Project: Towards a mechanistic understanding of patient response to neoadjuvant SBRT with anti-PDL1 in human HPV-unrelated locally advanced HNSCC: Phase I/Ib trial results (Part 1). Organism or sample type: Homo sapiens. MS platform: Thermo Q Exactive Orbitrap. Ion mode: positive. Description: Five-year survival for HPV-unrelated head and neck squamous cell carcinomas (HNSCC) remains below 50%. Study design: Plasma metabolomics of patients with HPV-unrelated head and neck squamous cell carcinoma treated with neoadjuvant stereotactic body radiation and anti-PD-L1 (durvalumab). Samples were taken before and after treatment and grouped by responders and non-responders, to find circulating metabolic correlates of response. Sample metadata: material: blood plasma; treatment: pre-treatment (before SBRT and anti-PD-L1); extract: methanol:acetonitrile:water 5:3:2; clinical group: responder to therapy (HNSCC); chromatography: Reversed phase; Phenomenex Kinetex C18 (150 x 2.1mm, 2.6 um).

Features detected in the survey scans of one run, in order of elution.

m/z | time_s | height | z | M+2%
675.543 | 229 | 2.6e5 | 1 | -
788.611 | 229 | 2.2e5 | - | -
237.020 | 229 | 2.1e5 | - | -
785.588 | 229 | 1.9e5 | - | -
749.588 | 229 | 1.8e5 | - | -
689.558 | 229 | 1.5e5 | - | -
785.651 | 229 | 1.5e5 | 1 | -
545.342 | 229 | 1.3e5 | - | -
759.636 | 229 | 1.2e5 | - | -
191.014 | 229 | 1.1e5 | - | -
811.667 | 229 | 1.1e5 | - | -
125.000 | 229 | 9.8e4 | - | -
166.004 | 229 | 9.0e4 | - | -
131.022 | 229 | 7.8e4 | - | -
813.683 | 229 | 1.3e5 | 1 | -
449.995 | 229 | 1.0e5 | - | -
108.523 | 230 | 9.4e4 | - | -
343.286 | 230 | 2.9e5 | 2 | -
116.524 | 230 | 2.7e5 | - | -
702.562 | 230 | 2.0e5 | - | -
211.513 | 230 | 1.7e5 | - | -
124.957 | 230 | 1.6e5 | - | -
380.256 | 230 | 1.3e5 | - | -
137.037 | 230 | 1.1e5 | - | -
329.270 | 230 | 1.0e5 | - | -
227.485 | 230 | 9.9e4 | - | -
302.176 | 230 | 9.4e4 | - | -
299.056 | 230 | 7.0e4 | - | -
476.953 | 230 | 7.0e4 | - | -
342.278 | 230 | 1.7e5 | - | -
82.639 | 230 | 1.4e5 | - | -
83.487 | 230 | 1.3e5 | - | -
237.512 | 230 | 7.3e4 | - | -
82.023 | 230 | 6.4e4 | - | -
111.520 | 231 | 1.7e5 | - | -
125.530 | 231 | 1.7e5 | - | -
343.046 | 231 | 9.9e4 | - | -
130.533 | 231 | 8.9e4 | - | -
120.085 | 231 | 7.4e4 | - | -
689.016 | 231 | 5.9e4 | - | -
101.035 | 231 | 5.8e4 | - | -
240.232 | 231 | 5.6e4 | - | -
132.531 | 231 | 2.0e5 | - | -
150.996 | 231 | 1.9e5 | - | -
89.507 | 231 | 1.6e5 | - | -
546.355 | 231 | 1.6e5 | - | -
196.993 | 231 | 1.3e5 | - | -
865.340 | 231 | 8.9e4 | - | -
90.508 | 231 | 8.6e4 | - | -
790.558 | 231 | 8.0e4 | - | -
363.996 | 231 | 7.6e4 | - | -
518.322 | 231 | 7.5e4 | - | -
466.009 | 231 | 6.7e4 | - | -
383.965 | 231 | 6.5e4 | - | -
224.992 | 231 | 6.2e4 | - | -
207.017 | 231 | 5.8e4 | - | -
165.983 | 231 | 2.7e5 | - | -
168.999 | 231 | 1.9e5 | - | -
510.355 | 231 | 1.7e5 | 1 | -
340.020 | 231 | 1.5e5 | - | -
82.066 | 231 | 1.4e5 | - | -
387.035 | 231 | 1.4e5 | - | -
185.056 | 231 | 1.3e5 | - | -
141.983 | 231 | 1.2e5 | - | -
109.023 | 231 | 1.2e5 | - | -
508.376 | 231 | 1.1e5 | - | -
181.014 | 231 | 1.1e5 | - | -
464.083 | 231 | 9.8e4 | - | -
376.045 | 231 | 9.2e4 | - | -
133.993 | 231 | 8.9e4 | - | -
377.044 | 231 | 8.8e4 | - | -
158.986 | 231 | 8.4e4 | - | -
150.988 | 231 | 8.0e4 | - | -
108.962 | 231 | 7.2e4 | - | -
336.018 | 231 | 5.8e4 | - | -
687.015 | 231 | 5.6e4 | - | -
716.021 | 231 | 4.9e4 | - | -
174.514 | 232 | 1.0e5 | - | -
156.077 | 232 | 5.5e4 | - | -
355.025 | 232 | 5.3e4 | - | -
88.113 | 232 | 4.7e4 | - | -
111.522 | 233 | 1.1e5 | - | -
158.118 | 233 | 4.6e4 | - | -
89.009 | 233 | 2.4e5 | - | -
175.511 | 233 | 2.3e5 | - | -
156.991 | 233 | 2.0e5 | - | -
203.066 | 233 | 1.6e5 | - | -
140.011 | 233 | 1.4e5 | - | -
212.986 | 233 | 1.0e5 | - | -
127.050 | 233 | 1.0e5 | - | -
184.985 | 233 | 9.3e4 | - | -
75.101 | 233 | 8.8e4 | - | -
498.345 | 233 | 7.7e4 | - | -
131.024 | 233 | 7.7e4 | - | -
239.118 | 233 | 6.1e4 | - | -
297.242 | 233 | 5.5e4 | - | -
196.997 | 233 | 4.8e4 | - | -
207.501 | 233 | 4.6e4 | - | -
139.988 | 233 | 2.3e5 | - | -
98.985 | 233 | 2.1e5 | - | -
